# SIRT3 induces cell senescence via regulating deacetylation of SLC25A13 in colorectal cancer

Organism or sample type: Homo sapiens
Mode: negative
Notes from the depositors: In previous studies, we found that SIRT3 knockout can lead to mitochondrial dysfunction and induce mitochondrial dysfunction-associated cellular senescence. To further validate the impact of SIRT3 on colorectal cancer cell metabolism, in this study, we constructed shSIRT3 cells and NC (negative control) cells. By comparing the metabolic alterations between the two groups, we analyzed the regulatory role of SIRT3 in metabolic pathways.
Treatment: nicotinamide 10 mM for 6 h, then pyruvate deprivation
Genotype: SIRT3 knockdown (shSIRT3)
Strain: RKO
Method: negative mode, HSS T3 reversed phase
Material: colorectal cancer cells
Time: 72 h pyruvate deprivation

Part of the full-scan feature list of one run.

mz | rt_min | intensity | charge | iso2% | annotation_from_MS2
236.8646 | 0.80 | 5.2e6 | - | - |
280.8732 | 0.80 | 4.4e6 | - | - |
302.8551 | 0.80 | 4.3e6 | - | - |
292.8264 | 0.80 | 3.8e6 | - | - |
294.8232 | 0.80 | 3.5e6 | - | - |
360.8137 | 0.80 | 3.1e6 | - | - |
304.8521 | 0.80 | 3.0e6 | - | - |
282.8703 | 0.80 | 3.0e6 | - | - |
362.8106 | 0.80 | 2.9e6 | - | - |
340.8286 | 0.80 | 2.2e6 | - | - |
276.8315 | 0.82 | 1.6e7 | - | - |
286.8605 | 0.82 | 1.4e7 | - | - |
288.8575 | 0.82 | 1.4e7 | - | - |
220.8698 | 0.82 | 1.1e7 | - | - |
280.8257 | 0.82 | 1.1e7 | - | - |
228.9016 | 0.82 | 1.0e7 | - | - |
160.9137 | 0.82 | 8.1e6 | - | - |
230.8987 | 0.82 | 6.7e6 | - | - |
336.7873 | 0.82 | 6.4e6 | - | - |
294.8025 | 0.82 | 5.3e6 | - | - |
225.0603 | 0.82 | 4.8e6 | - | - |
356.8447 | 0.82 | 4.7e6 | - | - |
292.8056 | 0.82 | 4.6e6 | - | - |
354.8477 | 0.82 | 4.4e6 | - | - |
334.7901 | 0.82 | 4.4e6 | - | - |
338.7841 | 0.82 | 4.1e6 | - | - |
394.7458 | 0.82 | 2.3e6 | - | - |
154.0605 | 0.85 | 2.6e7 | 1 | - |
96.9203 | 0.85 | 1.5e7 | - | - |
124.0056 | 0.85 | 1.4e7 | - | - |
326.7584 | 0.85 | 6.1e6 | - | - |
104.0335 | 0.85 | 4.3e6 | - | - |
145.0601 | 0.86 | 8.1e7 | 1 | - |
78.9572 | 0.86 | 4.2e7 | - | - |
154.9265 | 0.86 | 3.0e7 | - | - |
268.8000 | 0.86 | 2.3e7 | - | - |
150.8849 | 0.86 | 1.5e7 | - | - |
266.8029 | 0.86 | 1.5e7 | - | - |
270.7970 | 0.86 | 1.4e7 | - | - |
152.8819 | 0.86 | 1.4e7 | - | - |
210.8409 | 0.86 | 8.6e6 | - | - |
270.8445 | 0.86 | 8.5e6 | - | - |
203.0190 | 0.86 | 7.5e6 | - | - |
330.8000 | 0.86 | 7.3e6 | - | - |
272.8416 | 0.86 | 7.0e6 | - | - |
208.8438 | 0.86 | 6.9e6 | - | - |
181.0369 | 0.86 | 6.6e6 | - | - |
328.8030 | 0.86 | 6.2e6 | - | - |
284.7739 | 0.86 | 5.6e6 | - | - |
131.0444 | 0.86 | 5.2e6 | - | - |
328.7555 | 0.86 | 5.2e6 | - | - |
272.7941 | 0.86 | 5.2e6 | - | - |
154.8790 | 0.86 | 4.8e6 | - | - |
212.8380 | 0.86 | 4.7e6 | - | - |
388.7585 | 0.86 | 4.6e6 | - | - |
108.9001 | 0.86 | 4.3e6 | - | - |
127.0495 | 0.86 | 3.9e6 | - | - |
286.7710 | 0.86 | 3.9e6 | - | - |
332.7971 | 0.86 | 3.7e6 | - | - |
260.9781 | 0.86 | 3.6e6 | - | - |
324.7613 | 0.86 | 3.4e6 | - | - |
110.8971 | 0.86 | 3.3e6 | - | - |
173.1027 | 0.86 | 3.2e6 | - | - |
282.7768 | 0.86 | 3.2e6 | - | - |
390.7555 | 0.86 | 3.1e6 | - | - |
386.7614 | 0.86 | 3.1e6 | - | - |
305.0634 | 0.86 | 3.1e6 | - | - |
386.7141 | 0.86 | 3.1e6 | - | - |
197.9689 | 0.86 | 3.0e6 | - | - |
384.7169 | 0.86 | 3.0e6 | - | - |
189.9873 | 0.86 | 2.8e6 | - | - |
183.0340 | 0.86 | 2.6e6 | - | - |
262.9752 | 0.86 | 2.5e6 | - | - |
330.7526 | 0.86 | 2.3e6 | - | - |
404.7322 | 0.86 | 2.3e6 | - | - |
215.0314 | 0.88 | 1.4e8 | 1 | 33 |
132.0284 | 0.88 | 2.9e7 | 1 | - |
118.0491 | 0.88 | 1.6e7 | 1 | - |
283.9440 | 0.88 | 1.1e7 | - | - |
140.0100 | 0.88 | 4.0e6 | - | - |
164.8344 | 0.88 | 3.4e6 | - | - |
275.0530 | 0.88 | 3.4e6 | - | - |
168.0414 | 0.88 | 3.0e6 | - | - |
174.0441 | 0.88 | 2.6e6 | - | - |
341.9022 | 0.88 | 2.3e6 | - | - |
146.0441 | 0.89 | 7.1e8 | 1 | 1 |
204.0030 | 0.89 | 6.7e7 | 1 | 33 |
128.0335 | 0.89 | 6.4e7 | 1 | - |
102.0542 | 0.89 | 6.1e7 | 1 | - |
225.9851 | 0.89 | 3.0e7 | 1 | 33 |
315.0799 | 0.89 | 2.0e7 | - | - |
287.9856 | 0.89 | 1.6e7 | - | - |
168.0261 | 0.89 | 1.3e7 | - | - |
345.9439 | 0.89 | 9.7e6 | - | - |
337.0617 | 0.89 | 9.5e6 | - | - |
214.0472 | 0.89 | 7.9e6 | - | - |
367.1038 | 0.89 | 6.9e6 | - | - |
407.9439 | 0.89 | 6.8e6 | - | - |
285.9410 | 0.89 | 5.7e6 | - | - |
323.9620 | 0.89 | 5.1e6 | - | - |
359.0435 | 0.89 | 5.0e6 | - | - |
403.9024 | 0.89 | 4.4e6 | - | - |
165.0387 | 0.89 | 4.4e6 | - | - |
261.9621 | 0.89 | 4.3e6 | - | - |
457.0201 | 0.89 | 4.2e6 | - | - |
217.0469 | 0.89 | 4.2e6 | - | - |
435.0382 | 0.89 | 4.1e6 | - | - |
241.9591 | 0.89 | 3.9e6 | - | - |
219.9770 | 0.89 | 3.4e6 | - | - |
443.9205 | 0.89 | 3.3e6 | - | - |
347.9408 | 0.89 | 3.2e6 | - | - |
339.1088 | 0.89 | 2.9e6 | - | - |
147.0413 | 0.89 | 2.9e6 | - | - |
263.9591 | 0.89 | 2.8e6 | - | - |
214.0319 | 0.89 | 2.8e6 | - | - |
405.8993 | 0.89 | 2.7e6 | - | - |
251.9879 | 0.89 | 2.3e6 | - | - |
96.9677 | 0.90 | 1.3e8 | - | - |
266.0037 | 0.90 | 5.9e7 | 1 | - |
245.0420 | 0.90 | 3.2e7 | 1 | 9 |
244.0216 | 0.90 | 2.5e7 | 1 | - |
195.0495 | 0.90 | 1.7e7 | 1 | - |
295.0829 | 0.90 | 1.6e7 | - | - |
187.0363 | 0.90 | 1.5e7 | - | - |
323.0778 | 0.90 | 1.3e7 | - | - |
385.9622 | 0.90 | 1.3e7 | - | - |
363.9804 | 0.90 | 8.5e6 | - | - |
505.9204 | 0.90 | 5.6e6 | - | - |
294.0869 | 0.90 | 4.3e6 | - | - |
189.0333 | 0.90 | 4.2e6 | - | - |
465.9022 | 0.90 | 3.4e6 | - | - |
322.0816 | 0.90 | 3.2e6 | - | - |
281.9775 | 0.90 | 3.2e6 | - | - |
340.0402 | 0.90 | 2.9e6 | - | - |
248.8624 | 0.90 | 2.7e6 | - | - |
527.9024 | 0.90 | 2.5e6 | - | - |
483.9387 | 0.90 | 2.3e6 | - | - |
78.9572 | 0.92 | 7.1e7 | - | - |
135.0281 | 0.92 | 3.5e7 | 1 | - |
171.0047 | 0.92 | 3.1e7 | 1 | 1 |
216.9270 | 0.92 | 3.0e7 | - | - |
259.0213 | 0.92 | 1.3e7 | 1 | - |
212.8854 | 0.92 | 1.1e7 | - | - |
152.9940 | 0.92 | 9.9e6 | - | - |
300.0478 | 0.92 | 9.9e6 | 1 | - |
198.9163 | 0.92 | 5.8e6 | - | - |
333.0580 | 0.92 | 5.6e6 | - | - |
229.0105 | 0.92 | 5.1e6 | - | - |
276.8830 | 0.92 | 5.0e6 | - | - |
289.0319 | 0.92 | 4.3e6 | - | - |
353.0883 | 0.92 | 2.9e6 | - | - |
110.9834 | 0.92 | 2.8e6 | - | - |
247.0560 | 0.92 | 2.3e6 | - | - |
154.9265 | 0.93 | 4.5e7 | - | - |
132.9445 | 0.93 | 3.4e7 | - | - |
194.9450 | 0.93 | 2.7e7 | - | - |
156.9235 | 0.93 | 1.6e7 | - | - |
274.8861 | 0.93 | 1.3e7 | - | - |
134.9415 | 0.93 | 1.2e7 | - | - |
314.9042 | 0.93 | 1.2e7 | - | - |
336.8861 | 0.93 | 1.1e7 | - | - |
176.9343 | 0.93 | 1.1e7 | - | - |
394.8442 | 0.93 | 5.3e6 | - | - |
434.8625 | 0.93 | 4.6e6 | - | - |
290.9642 | 0.93 | 4.6e6 | - | - |
332.8445 | 0.93 | 4.5e6 | - | - |
268.9823 | 0.93 | 4.2e6 | - | - |
456.8445 | 0.93 | 3.7e6 | - | - |
356.1184 | 0.93 | 3.3e6 | - | - |
412.8806 | 0.93 | 3.1e6 | - | - |
292.0712 | 0.93 | 3.1e6 | - | - |
334.8415 | 0.93 | 3.1e6 | - | - |
259.8070 | 0.93 | 2.6e6 | - | - |
367.1342 | 0.93 | 2.6e6 | - | - |
257.8100 | 0.93 | 2.4e6 | - | - |
250.8595 | 0.93 | 2.3e6 | - | - |
356.9980 | 0.93 | 2.3e6 | - | - |
316.9797 | 0.93 | 2.3e6 | - | - |
256.0582 | 0.94 | 7.4e7 | 1 | 34 |
228.9637 | 0.94 | 4.0e6 | - | - |
252.9040 | 0.94 | 3.3e6 | - | - |
277.1030 | 0.94 | 2.5e6 | - | - |
88.9862 | 0.94 | 2.4e6 | - | - |
185.0206 | 0.96 | 1.4e7 | - | - |
250.0920 | 0.96 | 6.5e6 | - | - |
158.0441 | 0.96 | 6.4e6 | - | - |
366.0558 | 0.96 | 5.7e6 | - | - |
428.0558 | 0.96 | 5.2e6 | - | - |
187.0177 | 0.96 | 5.1e6 | - | - |
308.0975 | 0.97 | 9.0e7 | 1 | 3 |
105.0175 | 0.97 | 2.6e7 | - | - |
176.0548 | 0.97 | 1.9e7 | 1 | - |
278.0870 | 0.97 | 1.4e7 | - | - |
130.0604 | 0.97 | 1.3e7 | - | - |
445.0513 | 0.97 | 1.2e7 | - | - |
88.0385 | 0.97 | 1.1e7 | - | - |
166.9734 | 0.97 | 1.0e7 | - | - |
406.0740 | 0.97 | 6.2e6 | 1 | - |
344.0740 | 0.97 | 5.8e6 | - | - |
203.0658 | 0.97 | 4.1e6 | - | - |
377.0842 | 0.97 | 3.4e6 | - | - |
429.0566 | 0.97 | 2.9e6 | - | - |
318.0582 | 0.97 | 2.9e6 | - | - |
190.0705 | 0.97 | 2.7e6 | - | - |
149.0438 | 0.97 | 2.5e6 | - | - |
218.0656 | 0.97 | 2.3e6 | - | - |
611.1423 | 0.99 | 4.3e7 | 1 | 13 |
628.0536 | 0.99 | 2.9e7 | - | - |
726.0306 | 0.99 | 1.3e7 | - | - |
160.8402 | 0.99 | 1.2e7 | - | - |
162.8374 | 0.99 | 1.1e7 | - | - |
421.0040 | 0.99 | 1.1e7 | 1 | - |
166.0372 | 0.99 | 8.3e6 | - | - |
243.0610 | 0.99 | 8.0e6 | - | - |
324.0309 | 0.99 | 6.6e6 | - | - |
210.9998 | 0.99 | 5.7e6 | - | - |
362.0494 | 0.99 | 5.5e6 | - | - |
281.0534 | 0.99 | 5.0e6 | - | - |
347.0384 | 0.99 | 3.9e6 | - | - |
346.0544 | 0.99 | 3.7e6 | - | - |
380.9859 | 0.99 | 3.6e6 | - | - |
168.0342 | 0.99 | 2.9e6 | - | - |
709.1190 | 0.99 | 2.2e6 | - | - |
633.1243 | 1.00 | 7.3e6 | 1 | - |
748.0120 | 1.00 | 6.3e6 | 1 | - |
686.0123 | 1.00 | 4.9e6 | 1 | 34 |
133.0124 | 1.01 | 1.4e8 | 1 | 1 |
115.0018 | 1.01 | 9.0e6 | 1 | - |
212.9534 | 1.01 | 2.2e6 | - | - |
252.9719 | 1.03 | 8.4e6 | - | - |
199.0362 | 1.03 | 6.1e6 | - | - |
190.9713 | 1.03 | 5.3e6 | - | - |
274.8861 | 1.03 | 5.2e6 | - | - |
336.8861 | 1.03 | 4.2e6 | - | - |
266.0037 | 1.03 | 3.7e6 | - | - |
214.8825 | 1.03 | 3.1e6 | - | - |
152.8819 | 1.03 | 2.7e6 | - | - |
289.0168 | 1.03 | 2.4e6 | - | - |
275.0213 | 1.03 | 2.4e6 | - | - |
274.9540 | 1.03 | 2.3e6 | - | - |
276.8830 | 1.03 | 2.2e6 | - | - |
96.9678 | 1.04 | 8.9e7 | - | - |
78.9572 | 1.04 | 5.7e7 | - | - |
314.9042 | 1.04 | 4.5e6 | - | - |
212.8854 | 1.04 | 4.5e6 | - | - |
304.9433 | 1.07 | 3.2e6 | - | - |
197.8065 | 1.09 | 7.3e7 | 1 | 52 |
201.8005 | 1.09 | 8.5e6 | - | - |
193.8141 | 1.09 | 3.5e6 | - | - |
195.8094 | 1.10 | 5.5e7 | 1 | 1 |
184.9841 | 1.10 | 3.1e7 | 1 | 1 |
206.9661 | 1.10 | 3.8e6 | - | - |
190.0164 | 1.10 | 3.2e6 | - | - |
112.0385 | 1.10 | 3.0e6 | - | - |
448.0158 | 1.15 | 2.9e6 | 1 | - |
328.0572 | 1.17 | 1.3e7 | 1 | - |
426.0341 | 1.17 | 6.6e6 | 1 | 4 |
386.0157 | 1.17 | 2.6e6 | 1 | - |
404.0521 | 1.20 | 6.1e6 | 1 | 5 |
160.8402 | 1.23 | 7.0e6 | - | - |
128.0335 | 1.26 | 3.8e6 | - | - |
88.9862 | 1.26 | 3.2e6 | - | - |
96.9678 | 1.27 | 2.7e7 | - | - |
133.0124 | 1.35 | 4.8e7 | - | - |
128.0335 | 1.35 | 4.1e6 | - | - |
205.8382 | 1.35 | 3.4e6 | - | - |
207.8353 | 1.35 | 3.1e6 | - | - |
289.0167 | 1.35 | 2.2e6 | 1 | - |
338.9874 | 1.37 | 6.8e6 | 1 | - |
115.0018 | 1.37 | 2.9e6 | - | - |
322.0433 | 1.40 | 8.1e6 | 1 | - |
89.0225 | 1.45 | 1.4e8 | - | - |
146.9812 | 1.45 | 3.8e6 | - | - |
112.9837 | 1.46 | 6.9e7 | 1 | - |
146.0441 | 1.46 | 1.2e7 | - | - |
213.8878 | 1.46 | 3.8e6 | - | - |
215.8849 | 1.46 | 2.3e6 | - | - |
160.8402 | 1.48 | 4.9e6 | - | - |
186.9997 | 1.49 | 2.8e6 | - | - |
96.9582 | 1.55 | 5.1e6 | - | - |
134.0454 | 1.59 | 4.6e6 | - | - |
87.0069 | 1.62 | 6.9e6 | 1 | 5 |
88.9862 | 1.63 | 1.8e7 | 1 | - |
111.0181 | 1.63 | 1.5e7 | - | - |
187.0403 | 1.63 | 3.5e6 | 1 | - |
201.0365 | 1.65 | 1.1e7 | - | - |
89.0225 | 1.66 | 6.2e8 | 1 | 1 |
231.9663 | 1.66 | 1.2e7 | 1 | - |
199.0362 | 1.66 | 6.7e6 | 1 | - |
188.0143 | 1.66 | 2.3e6 | - | - |
96.9677 | 1.68 | 7.8e6 | - | - |
240.0726 | 1.70 | 1.6e7 | 1 | - |
186.0172 | 1.70 | 6.7e6 | - | - |
89.0225 | 1.71 | 5.7e8 | 1 | 1 |
150.0403 | 1.71 | 7.6e7 | 1 | - |
128.0334 | 1.71 | 5.7e6 | - | - |
157.0101 | 1.71 | 3.6e6 | - | - |
133.0139 | 1.73 | 3.7e6 | - | - |
89.0226 | 1.74 | 3.7e8 | 1 | - |
90.0259 | 1.74 | 1.2e7 | - | - |
96.9582 | 1.76 | 5.9e6 | - | - |
148.0420 | 1.81 | 2.8e6 | - | - |
111.0181 | 1.82 | 3.2e7 | 1 | - |
96.9582 | 1.82 | 5.1e6 | - | - |
324.0308 | 1.82 | 5.1e6 | 1 | - |
323.0273 | 1.87 | 5.1e7 | - | - |
291.0824 | 1.87 | 2.2e6 | 1 | - | C10H15N2O8-
630.1099 | 1.89 | 7.0e6 | 1 | 8 |
96.9582 | 1.89 | 5.0e6 | - | - |
243.0610 | 1.94 | 1.3e7 | 1 | 2 | C9H11N2O6-
112.9837 | 1.99 | 4.0e6 | - | - |
358.9866 | 1.99 | 2.7e6 | - | - |
147.0280 | 2.03 | 2.5e6 | 1 | - |
359.9947 | 2.05 | 2.7e6 | - | - |
306.0753 | 2.06 | 3.7e8 | 1 | 4 |
613.1580 | 2.06 | 3.3e7 | 1 | 10 |
666.0692 | 2.06 | 6.2e6 | 1 | 16 |
272.0878 | 2.06 | 5.4e6 | 1 | - |
404.0421 | 2.06 | 3.7e6 | 1 | - |
88.9862 | 2.08 | 1.8e7 | - | - |
338.0651 | 2.08 | 1.2e7 | 1 | 4 |
635.1399 | 2.08 | 6.3e6 | 1 | 8 |
231.0609 | 2.08 | 3.5e6 | 1 | - |
90.0261 | 2.10 | 2.3e6 | - | - |
112.9837 | 2.20 | 3.1e6 | 1 | - |
89.0226 | 2.23 | 6.6e7 | - | - |
96.9677 | 2.23 | 3.9e6 | - | - |
96.9582 | 2.26 | 3.5e6 | - | - |
135.0294 | 2.28 | 1.1e8 | - | - |
346.0544 | 2.30 | 1.1e7 | 1 | 2 |
89.0226 | 2.35 | 4.8e7 | - | - |
135.0294 | 2.36 | 1.4e8 | - | - |
92.0235 | 2.36 | 3.4e6 | - | - |
191.0181 | 2.40 | 7.3e6 | 1 | 2 |
88.9862 | 2.41 | 1.8e7 | - | - |
92.0235 | 2.41 | 3.8e6 | - | - |
96.9677 | 2.41 | 3.5e6 | - | - |
136.0264 | 2.41 | 2.3e6 | - | - |
112.9838 | 2.53 | 2.3e6 | - | - |
92.0235 | 2.58 | 5.2e6 | 1 | - |
128.0335 | 2.59 | 8.6e7 | 1 | 1 |
115.0018 | 2.59 | 4.7e6 | 1 | - |
628.0536 | 2.59 | 4.6e6 | - | - |
658.9834 | 2.59 | 4.6e6 | - | - |
135.0294 | 2.61 | 2.4e8 | 1 | - |
264.0727 | 2.61 | 1.4e7 | 1 | - |
136.0264 | 2.61 | 3.7e6 | 1 | - |
171.0063 | 2.63 | 4.1e6 | - | - |
160.0598 | 2.63 | 2.8e6 | 1 | - |
115.0018 | 2.64 | 4.7e6 | 1 | - |
88.9862 | 2.71 | 1.7e7 | - | - |
96.9677 | 2.71 | 3.2e6 | - | - |
112.9838 | 2.73 | 2.3e6 | - | - |
362.0495 | 2.79 | 1.1e7 | - | - |
89.0226 | 2.81 | 4.3e7 | - | - |
96.9677 | 2.81 | 3.0e6 | - | - |
88.9862 | 2.89 | 1.9e7 | - | - |
347.0385 | 2.89 | 6.9e6 | 1 | - |
606.0725 | 2.93 | 1.2e8 | 1 | 5 |
96.9677 | 2.94 | 2.3e6 | - | - |
89.0226 | 2.98 | 4.4e7 | 1 | - |
117.0175 | 3.03 | 4.1e7 | 1 | 1 |
89.0226 | 3.06 | 3.8e7 | - | - |
130.0491 | 3.14 | 3.0e6 | - | - |
130.0491 | 3.24 | 3.8e6 | - | - |
276.0165 | 3.26 | 3.2e6 | 1 | 26 |
130.0491 | 3.33 | 4.2e6 | - | - |
89.0226 | 3.36 | 3.7e7 | - | - |
111.0181 | 3.36 | 3.3e6 | - | - |
180.0649 | 3.39 | 7.1e6 | 1 | - |
130.0491 | 3.44 | 5.1e6 | 1 | - |
88.9862 | 3.46 | 1.9e7 | - | - |
89.0226 | 3.68 | 3.5e7 | - | - |
111.0181 | 3.71 | 4.0e6 | - | - |
611.1423 | 3.83 | 1.0e7 | 1 | 10 |
111.0180 | 3.84 | 4.9e6 | - | - |
88.9862 | 3.88 | 1.8e7 | - | - |
89.0226 | 3.89 | 3.6e7 | 1 | - |
87.0069 | 3.89 | 4.6e6 | 1 | - |
387.9833 | 3.93 | 5.0e6 | - | - |
341.0376 | 3.93 | 2.9e6 | 1 | - |
279.0378 | 3.94 | 2.3e7 | 1 | 34 |
333.0928 | 3.94 | 2.6e6 | - | - |
306.0567 | 3.96 | 3.2e7 | 1 | 2 |
383.9889 | 3.96 | 2.5e6 | - | - |
243.0610 | 3.98 | 1.7e8 | 1 | 1 |
110.0229 | 3.98 | 3.1e6 | - | - |
289.0667 | 4.01 | 1.1e8 | 1 | 2 |
111.0180 | 4.01 | 5.8e6 | - | - |
333.0564 | 4.01 | 5.3e6 | - | - |
342.9856 | 4.02 | 8.1e6 | 1 | - |
540.0411 | 4.02 | 3.6e6 | - | - |
311.0485 | 4.02 | 2.3e6 | 1 | - |
88.9862 | 4.07 | 1.9e7 | - | - |
128.0335 | 4.07 | 3.9e6 | - | - |
320.0909 | 4.16 | 3.6e6 | 1 | 6 |
89.0226 | 4.19 | 2.7e7 | - | - |
88.9862 | 4.31 | 1.8e7 | - | - |
88.9863 | 4.34 | 1.7e7 | - | - |
87.0069 | 4.36 | 4.8e6 | - | - |
